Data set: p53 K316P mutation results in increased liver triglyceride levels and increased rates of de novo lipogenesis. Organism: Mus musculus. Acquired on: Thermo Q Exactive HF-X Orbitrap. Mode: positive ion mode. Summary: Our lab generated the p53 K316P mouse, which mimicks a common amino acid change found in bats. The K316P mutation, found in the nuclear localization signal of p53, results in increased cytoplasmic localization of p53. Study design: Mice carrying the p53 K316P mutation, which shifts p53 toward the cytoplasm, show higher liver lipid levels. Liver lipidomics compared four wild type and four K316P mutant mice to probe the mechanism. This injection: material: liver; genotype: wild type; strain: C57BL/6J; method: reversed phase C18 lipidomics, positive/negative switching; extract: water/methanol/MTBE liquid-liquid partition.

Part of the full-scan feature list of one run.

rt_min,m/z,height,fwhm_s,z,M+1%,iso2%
7.70,724.596,6.7e5,15,1,60,-
7.70,1002.537,5.8e5,6,1,87,-
7.73,951.429,1.5e6,9,1,74,33
7.73,967.402,7.0e5,10,1,83,-
7.73,621.489,6.5e5,12,1,53,-
7.75,754.643,5.1e6,12,1,52,10
7.75,752.628,1.9e6,14,1,53,-
7.75,816.575,7.2e5,12,-,-,-
7.75,791.714,5.7e5,13,-,-,-
7.78,776.576,1.0e6,25,1,41,-
7.80,780.517,1.5e6,7,1,47,11
7.80,768.659,7.8e5,25,1,54,-
7.82,784.491,1.9e6,10,1,48,11
7.82,796.550,1.3e6,23,1,59,-
7.82,604.461,1.1e6,10,1,33,-
7.82,726.505,9.6e5,13,1,43,-
7.82,643.473,6.1e5,10,-,-,-
7.85,798.564,3.8e6,10,1,50,-
7.87,387.290,2.3e6,12,1,27,-
7.87,891.515,1.7e6,9,1,52,-
7.87,869.533,1.1e6,10,1,44,-
7.87,886.560,9.7e5,10,-,-,-
7.87,913.497,7.6e5,10,1,77,-
7.89,802.538,1.3e7,44,1,52,-
7.89,817.499,2.3e6,10,1,52,-
7.89,361.274,2.0e6,19,-,-,-
7.89,653.442,1.9e6,9,1,42,-
7.89,776.523,1.5e6,19,-,-,-
7.89,824.521,1.2e6,29,-,-,-
7.89,839.481,1.1e6,10,1,58,-
7.89,363.290,9.2e5,10,-,-,-
7.89,867.515,8.0e5,12,-,-,-
7.89,795.517,8.0e5,10,-,-,-
7.89,740.548,7.7e5,7,-,-,-
7.89,812.545,7.3e5,10,1,65,-
7.92,852.554,1.6e7,9,1,59,18
7.92,874.537,1.4e6,9,1,53,-
7.92,770.640,7.2e5,29,-,-,-
7.95,592.470,8.3e5,9,-,-,-
7.97,594.450,2.4e6,9,1,29,-
7.97,606.477,1.7e6,10,1,38,-
7.97,585.413,5.7e5,10,-,-,-
8.00,548.465,3.5e6,10,1,33,-
8.00,566.455,2.2e6,9,1,31,-
8.00,508.473,1.7e6,9,1,36,-
8.00,762.505,6.0e5,15,1,48,-
8.02,702.507,2.2e6,9,1,54,18
8.04,337.274,8.8e6,10,1,26,-
8.04,774.564,3.3e6,20,1,46,-
8.04,815.481,1.8e6,9,-,-,-
8.04,816.491,1.8e6,9,-,-,-
8.04,771.516,1.3e6,9,-,-,-
8.07,574.481,1.3e7,12,1,30,5
8.07,800.521,7.6e6,7,1,52,-
8.07,534.488,7.4e6,10,1,36,-
8.07,793.499,3.9e6,9,1,41,-
8.07,590.455,1.8e6,10,1,35,-
8.07,788.547,1.0e6,9,-,-,-
8.07,876.553,8.4e5,7,1,34,-
8.07,596.536,5.6e5,9,-,-,-
8.09,856.513,4.8e6,12,1,58,17
8.09,671.503,3.2e6,10,1,48,12
8.09,878.497,1.2e6,12,1,63,-
8.12,850.536,1.6e7,13,1,54,-
8.12,866.508,3.4e6,19,1,61,33
8.12,760.492,1.6e6,30,1,59,-
8.12,619.472,8.2e5,17,1,46,-
8.12,913.761,6.1e5,32,-,-,-
8.12,935.515,6.1e5,12,1,63,-
8.12,915.777,5.6e5,10,-,-,-
8.14,766.538,4.0e6,9,1,49,13
8.14,800.579,3.7e6,10,1,46,-
8.14,669.487,1.0e6,9,1,52,-
8.14,737.495,8.6e5,7,1,31,-
8.14,893.531,8.3e5,9,1,40,-
8.14,791.461,7.5e5,12,1,65,-
8.14,725.532,7.3e5,10,1,45,-
8.14,832.488,6.1e5,6,-,-,-
8.14,918.521,5.9e5,9,1,60,-
8.17,752.522,5.8e6,12,1,40,-
8.17,810.508,3.1e6,9,1,53,13
8.17,430.380,2.6e6,9,1,29,-
8.17,429.373,2.0e6,10,-,-,-
8.17,512.468,1.2e6,10,1,34,-
8.17,469.329,1.1e6,48,-,-,-
8.17,469.366,1.0e6,7,1,38,-
8.17,389.305,7.5e5,9,-,-,-
8.17,774.505,6.5e5,9,-,-,-
8.17,618.479,5.9e5,16,-,-,-
8.21,755.649,1.2e6,9,1,31,-
8.21,826.592,9.3e5,12,1,54,-
8.24,600.496,5.6e6,17,1,31,-
8.24,561.507,1.1e6,21,-,-,-
8.24,616.468,7.0e5,23,1,52,-
8.24,714.507,6.3e5,9,-,-,-
8.26,387.290,1.5e6,14,-,-,-
8.26,1231.744,8.8e5,7,1,90,-
8.26,1215.770,8.2e5,9,1,84,-
8.28,1210.813,2.4e6,9,1,77,24
8.28,916.757,1.6e6,29,-,-,-
8.28,796.549,1.4e6,16,-,-,-
8.28,916.524,1.2e6,6,1,49,-
8.28,914.740,1.1e6,27,1,39,-
8.28,588.496,9.0e5,10,-,-,-
8.28,363.289,8.8e5,9,-,-,-
8.28,825.522,8.5e5,9,-,-,-
8.28,819.514,6.4e5,7,-,-,-
8.31,798.564,8.1e6,10,1,51,-
8.31,900.551,6.1e6,9,1,59,18
8.31,618.507,2.8e6,32,1,38,-
8.31,820.548,2.3e6,10,-,-,-
8.31,620.493,1.4e6,9,-,-,-
8.31,562.481,1.2e6,11,1,39,-
8.31,522.488,1.1e6,11,-,-,-
8.31,802.590,8.4e5,17,-,-,-
8.33,911.616,2.6e6,7,1,68,-
8.33,830.471,2.3e6,7,1,46,-
8.33,865.497,2.3e6,10,-,-,-
8.33,578.517,1.5e6,14,-,-,-
8.33,365.106,1.1e6,57,-,-,-
8.33,759.571,1.1e6,4,1,60,-
8.33,576.466,9.6e5,19,-,-,-
8.33,740.520,6.8e5,7,-,-,-
8.33,876.471,5.9e5,11,-,-,-
8.36,645.488,2.1e7,8,1,46,29
8.36,816.553,1.6e7,8,1,54,14
8.36,339.289,9.2e6,8,1,27,-
8.36,385.273,8.7e6,8,1,27,-
8.36,808.488,7.8e6,8,1,52,15
8.36,821.531,3.8e6,7,-,-,-
8.36,560.503,3.5e6,23,-,-,-
8.36,838.563,3.1e6,8,1,55,-
8.36,1647.059,2.1e6,7,1,69,-
8.36,854.499,1.8e6,10,-,-,-
8.36,740.626,1.3e6,9,-,-,-
8.36,1092.766,1.2e6,119,-,-,-
8.36,606.520,1.2e6,8,-,-,-
8.36,853.556,1.1e6,13,-,-,-
8.36,1670.043,1.1e6,6,-,-,-
8.36,848.580,1.0e6,10,-,-,-
8.36,846.753,7.0e5,8,-,-,-
8.36,846.564,6.4e5,10,-,-,-
8.38,832.513,7.6e6,11,1,57,18
8.38,1590.052,2.6e6,6,1,110,-
8.38,824.577,2.2e6,17,1,49,-
8.38,855.499,1.7e6,10,-,-,-
8.38,858.755,1.3e6,11,1,53,-
8.38,869.531,9.5e5,10,-,-,-
8.38,604.602,8.8e5,17,-,-,-
8.38,421.378,6.2e5,8,-,-,-
8.38,529.502,5.6e5,14,-,-,-
8.40,842.509,2.4e7,9,1,67,30
8.40,1608.102,2.3e7,6,1,101,54
8.40,767.461,5.8e6,9,1,46,11
8.40,792.493,4.1e6,8,1,52,23
8.40,911.511,2.8e6,7,1,43,-
8.40,702.507,2.7e6,9,1,61,-
8.40,810.562,2.0e6,9,1,53,-
8.40,895.526,1.8e6,8,-,-,-
8.40,850.252,1.5e6,7,-,-,-
8.40,783.436,1.5e6,7,-,-,-
8.40,1613.038,1.4e6,6,-,-,-
8.40,884.492,1.1e6,7,-,-,-
8.40,327.253,1.1e6,23,-,-,-
8.40,904.479,9.9e5,6,-,-,-
8.40,643.470,9.9e5,10,-,-,-
8.40,905.516,9.9e5,9,-,-,-
8.40,1186.848,9.8e5,16,-,-,-
8.40,883.530,8.1e5,6,-,-,-
8.40,802.593,8.0e5,6,-,-,-
8.40,625.513,7.4e5,16,-,-,-
8.40,551.503,6.5e5,14,-,-,-
8.40,1136.858,6.3e5,10,-,-,-
8.43,776.520,2.2e7,11,1,53,-
8.43,218.692,1.3e6,11,-,-,-
8.43,1201.866,1.2e6,94,1,107,-
8.43,917.761,1.1e6,29,-,-,-
8.43,885.498,1.0e6,11,1,74,-
8.43,858.521,9.2e5,10,-,-,-
8.45,790.539,2.5e6,8,-,-,-
8.45,521.381,1.7e6,23,1,30,-
8.45,516.426,1.4e6,16,-,-,-
8.45,598.491,1.3e6,8,-,-,-
8.45,717.445,1.2e6,9,-,-,-
8.45,365.278,9.4e5,45,-,-,-
8.45,913.627,8.1e5,10,-,-,-
8.47,728.522,1.8e7,8,1,44,11
8.47,602.511,7.0e6,7,1,36,-
8.47,736.490,4.8e6,13,-,-,-
8.47,595.472,2.3e6,11,-,-,-
8.47,750.504,2.2e6,6,1,51,-
8.47,528.499,1.2e6,10,-,-,-
8.50,800.520,1.6e7,7,1,55,-
8.50,562.519,5.8e6,8,1,37,-
8.50,850.595,4.1e6,5,-,-,-
8.50,816.496,3.4e6,5,-,-,-
8.50,716.522,3.1e6,5,1,46,-
8.50,695.502,2.9e6,5,-,-,-
8.50,630.446,2.4e6,4,-,-,-
8.52,608.465,2.8e7,7,1,33,-
8.52,892.524,1.0e7,7,1,59,-
8.52,836.522,9.4e6,7,1,49,-
8.52,1556.070,4.0e6,10,1,86,-
8.52,822.564,2.8e6,14,1,51,-
8.52,821.514,2.6e6,8,-,-,-
8.52,786.560,2.1e6,11,-,-,-
8.54,818.510,2.8e7,11,1,58,22
8.54,772.549,1.6e7,8,1,60,16
8.54,599.503,1.1e7,8,-,-,-
8.54,1656.101,9.2e6,7,1,114,-
8.54,1632.097,8.5e6,10,1,90,-
8.54,1708.132,7.8e6,6,1,127,-
8.54,743.463,7.1e6,10,1,44,-
8.54,1580.067,4.8e6,6,1,84,-
8.54,1617.071,2.9e6,7,-,-,-
8.54,860.494,1.5e6,10,-,-,-
8.57,1582.083,2.7e7,7,1,113,-
8.57,1658.116,2.0e7,8,1,101,63
8.57,1534.085,1.8e7,7,1,90,47
8.57,218.689,5.3e6,7,-,-,-
8.57,808.513,4.1e6,10,-,-,-
8.57,355.284,1.6e6,29,-,-,-
8.57,343.295,1.5e6,26,-,-,-
8.59,1606.084,1.7e7,7,1,83,-
8.59,1599.062,4.9e6,7,1,121,-
8.59,1624.065,3.4e6,7,1,112,-
8.59,1184.840,3.3e6,57,-,-,-
8.59,361.273,2.7e6,8,-,-,-
8.59,717.554,1.9e6,7,-,-,-
8.59,887.514,1.6e6,12,-,-,-
8.61,880.584,1.9e7,7,1,57,16
8.61,1566.050,8.6e6,7,1,66,-
8.61,808.566,7.2e6,10,-,-,-
8.61,1630.087,6.4e6,7,1,95,-
8.61,1542.054,5.1e6,7,1,107,81
8.61,1596.091,3.6e6,6,-,-,-
8.61,894.524,2.5e6,14,-,-,-
8.64,792.554,2.5e7,8,1,51,16
8.64,842.509,2.3e7,7,1,52,-
8.64,622.491,1.2e7,8,-,-,-
8.64,767.461,7.7e6,6,-,-,-
8.64,784.489,7.1e6,7,1,54,-
8.64,243.288,5.1e6,300,-,-,-
8.64,879.742,2.1e6,6,-,-,-
8.64,712.491,2.1e6,6,-,-,-
8.66,766.538,1.2e7,7,1,46,-
8.66,752.522,2.6e6,7,-,-,-
8.66,571.472,2.0e6,14,-,-,-
8.68,1083.790,3.3e7,7,1,70,-
8.68,618.512,1.4e7,7,1,36,-
8.68,632.528,1.3e7,7,1,35,-
8.68,602.512,1.2e7,7,1,34,-
8.68,850.594,2.8e6,8,1,71,-
8.68,340.357,1.9e6,15,-,-,-
8.70,1061.808,1.3e7,7,1,68,-
8.70,345.209,6.7e6,7,-,-,-
8.70,534.407,5.4e6,7,-,-,-
8.70,795.517,3.1e6,5,-,-,-
8.70,576.500,2.0e6,10,-,-,-
8.73,562.519,1.0e7,8,-,-,-
8.73,339.289,9.2e6,8,-,-,-
8.73,337.273,8.3e6,10,1,23,-
8.73,573.488,3.5e6,14,-,-,-
8.73,601.518,2.4e6,10,-,-,-
8.75,793.477,9.9e6,8,-,-,-
8.75,569.385,7.0e6,7,-,-,-
8.75,547.402,4.5e6,7,-,-,-
8.75,1626.080,2.8e6,7,-,-,-
8.77,868.525,3.3e7,11,1,56,24
8.77,1682.114,1.9e7,7,1,121,90
8.77,564.429,1.7e7,7,1,33,-
8.77,671.504,1.6e7,8,1,58,20
8.77,675.542,1.3e7,8,1,47,-
8.77,736.492,9.9e6,8,1,67,-
8.77,1642.084,9.3e6,5,1,128,73
8.77,826.596,6.3e6,8,1,45,-
8.77,595.472,3.7e6,8,-,-,-
8.77,596.476,2.6e6,7,-,-,-
8.80,1568.068,2.0e7,6,1,95,57
8.80,1598.116,1.1e7,6,1,86,53
8.80,1590.050,7.1e6,7,1,81,-
8.80,1574.017,3.3e6,4,-,-,-
8.80,883.535,3.1e6,8,-,-,-
8.80,590.482,2.6e6,14,-,-,-
8.82,1592.068,2.9e7,8,1,109,51
8.82,704.521,9.8e6,11,1,40,-
8.82,1500.005,8.8e6,5,1,88,45
8.82,1614.039,6.9e6,8,1,122,-
8.82,728.523,6.1e6,8,1,47,-
8.82,760.487,4.8e6,11,1,55,-
8.82,1517.039,4.5e6,5,-,-,-
8.82,1686.144,3.6e6,14,1,103,-
8.82,838.538,1.9e6,8,-,-,-
8.84,784.487,1.8e7,8,1,54,-
8.84,1524.004,1.7e7,5,1,90,51
8.84,1534.084,1.4e7,11,1,86,-
8.84,876.800,1.5e6,8,-,-,-
8.86,1542.054,2.5e7,5,1,86,56
8.86,1564.027,8.4e6,7,1,96,-
8.86,1632.099,7.4e6,7,-,-,-
8.86,369.428,2.8e6,7,-,-,-
8.86,388.394,1.8e6,8,-,-,-
8.89,818.509,3.0e7,8,1,40,22
8.89,723.541,1.5e7,7,1,40,-
8.89,743.461,8.8e6,7,1,37,-
8.89,1582.085,8.2e6,5,1,91,-
8.89,1606.078,3.8e6,16,-,-,-
8.89,681.473,3.5e6,7,-,-,-
8.89,1185.844,2.5e6,5,-,-,-
8.89,268.263,1.5e6,18,-,-,-
8.91,774.564,3.1e7,7,1,48,-
8.91,1608.099,1.1e7,7,1,90,-
8.91,842.510,1.1e7,5,1,47,-
8.91,880.583,8.2e6,5,1,54,-
8.91,816.552,5.6e6,7,1,47,-
8.91,790.574,5.4e6,5,-,-,-
8.91,796.548,4.9e6,5,-,-,-
8.91,767.463,3.2e6,5,-,-,-
8.93,742.538,2.5e7,7,1,48,-
8.93,1194.818,1.1e7,7,1,67,-
8.93,878.566,1.0e7,7,1,58,-
8.95,242.284,2.6e7,476,-,-,-
8.95,1510.086,2.0e7,7,1,101,-
8.95,814.535,1.3e7,5,-,-,-
8.95,1573.107,6.8e6,7,-,-,-
8.95,602.512,6.4e6,9,-,-,-
8.95,800.578,2.9e6,5,-,-,-
8.98,562.519,2.7e7,7,1,43,-
8.98,1576.036,2.0e7,5,1,101,52
8.98,844.525,1.3e7,11,1,52,-
8.98,1663.153,1.2e7,7,1,57,-
8.98,1522.085,8.5e6,5,1,82,-
8.98,1617.067,6.8e6,4,1,98,-
8.98,1620.090,3.5e6,5,-,-,-
9.00,1486.087,3.0e7,5,1,75,34
9.00,1548.099,1.9e7,7,1,93,-
9.00,834.529,6.4e6,20,1,48,-
9.02,1647.050,9.4e6,8,1,95,55
9.04,1638.148,2.7e7,8,1,79,38
9.04,859.532,2.4e7,8,1,46,-
9.04,876.557,2.0e7,7,1,40,-
9.04,1624.135,1.5e7,7,1,109,60
9.04,1665.089,1.1e7,7,1,103,-
9.04,881.513,6.3e6,8,1,84,-
9.04,313.273,6.0e6,12,-,-,-
9.04,1674.069,4.1e6,5,-,-,-
9.06,218.681,9.5e6,15,-,-,-
9.06,1575.123,9.0e6,18,-,-,-
9.09,885.547,1.2e7,8,1,71,-
9.09,902.575,1.1e7,9,1,56,-
9.09,218.685,5.3e6,11,-,-,-
9.09,1535.085,4.5e6,5,-,-,-
9.09,339.289,3.2e6,7,-,-,-
9.11,1518.052,2.2e7,5,1,75,-
9.11,1544.068,1.9e7,13,1,116,-
9.11,1494.054,1.8e7,5,1,99,-
9.11,794.508,8.5e6,13,-,-,-
9.11,1623.046,7.0e6,5,-,-,-
9.11,760.488,5.7e6,7,-,-,-
9.13,802.534,3.3e7,7,1,48,-
9.13,621.487,2.8e7,7,1,47,-
9.13,882.601,1.1e7,13,1,74,-
9.13,754.539,7.4e6,7,-,-,-
9.15,857.586,2.4e7,7,-,-,-
9.15,844.586,9.6e6,8,1,39,-
9.15,1578.079,4.7e6,7,-,-,-
9.17,814.538,2.3e7,8,1,53,-
9.17,820.525,1.7e7,13,1,52,-
9.17,835.532,8.3e6,6,1,76,-
9.17,673.520,7.8e6,6,-,-,-
9.17,826.595,4.7e6,8,-,-,-
9.17,857.518,3.3e6,6,-,-,-
9.17,1603.087,2.7e6,8,-,-,-
9.20,852.558,6.1e6,5,-,-,-
9.20,1593.071,3.7e6,10,-,-,-
9.22,502.329,3.7e6,10,-,-,-
9.22,369.428,2.3e6,12,-,-,-
9.24,750.507,2.7e7,8,1,49,-
9.24,609.488,1.4e7,8,1,55,-
9.24,520.340,5.2e6,9,-,-,-
9.24,745.478,5.0e6,10,-,-,-
9.24,878.577,5.0e6,4,-,-,-
9.24,861.551,4.9e6,5,-,-,-
9.24,1514.020,3.6e6,5,-,-,-
9.26,1520.070,2.1e7,14,1,85,-
9.26,1524.105,1.7e7,6,1,102,47
9.26,816.591,1.4e7,6,1,53,-
9.26,1532.070,1.3e7,8,1,95,51
9.26,649.519,1.1e7,8,1,55,-
9.26,721.585,1.0e7,8,1,44,-
9.26,1471.128,9.0e6,5,1,114,68
9.26,1569.066,8.5e6,5,-,-,-
9.26,1555.055,4.7e6,5,1,74,-
9.26,1446.113,3.3e6,4,-,-,-
9.26,1625.063,3.1e6,6,-,-,-
9.28,790.536,2.8e7,6,1,47,-
9.28,1576.135,2.5e7,8,1,95,-
9.28,776.522,2.1e7,8,1,51,-
9.28,1478.021,1.6e7,7,1,96,55
9.28,718.537,1.2e7,8,1,31,-
